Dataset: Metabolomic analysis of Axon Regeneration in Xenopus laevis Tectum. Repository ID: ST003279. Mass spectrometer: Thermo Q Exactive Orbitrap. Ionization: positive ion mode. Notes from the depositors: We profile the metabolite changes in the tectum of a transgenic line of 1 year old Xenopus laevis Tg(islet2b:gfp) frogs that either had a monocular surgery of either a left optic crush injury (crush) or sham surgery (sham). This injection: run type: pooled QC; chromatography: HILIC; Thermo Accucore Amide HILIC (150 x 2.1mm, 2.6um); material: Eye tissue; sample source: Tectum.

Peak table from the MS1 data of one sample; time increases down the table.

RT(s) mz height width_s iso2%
89 546.398 4.1e5 5 -
89 634.450 4.1e5 6 -
89 245.110 4.0e5 3 -
89 87.701 3.9e5 5 -
89 386.237 3.8e5 4 -
89 87.702 3.8e5 4 -
89 534.311 3.7e5 7 -
92 652.409 2.6e5 9 -
92 613.370 1.4e5 7 -
92 371.226 1.0e5 7 -
92 388.392 9.1e4 8 -
92 422.382 7.2e4 8 -
93 789.310 2.6e5 5 -
93 347.313 2.5e5 4 -
93 82.053 2.4e5 8 -
93 87.697 1.8e5 5 -
93 789.285 1.7e5 5 -
93 578.336 1.5e5 5 -
93 114.066 1.4e5 7 -
93 106.086 1.3e5 10 -
93 434.284 1.2e5 4 -
94 222.169 1.6e5 6 -
94 561.329 1.1e5 7 -
94 517.303 8.5e4 9 -
95 97.040 1.4e5 7 -
95 87.701 1.3e5 4 -
95 326.253 1.0e5 7 -
99 279.092 1.5e6 4 -
99 256.175 1.3e6 4 -
99 133.076 6.3e5 4 -
99 212.149 5.5e5 4 -
99 81.045 5.5e5 3 -
99 284.206 5.1e5 4 -
99 87.092 5.1e5 4 -
99 324.150 4.9e5 4 -
99 460.268 3.9e5 4 -
99 240.180 3.6e5 4 -
99 195.122 2.9e5 4 -
99 560.326 2.7e5 4 -
99 421.316 2.6e5 4 -
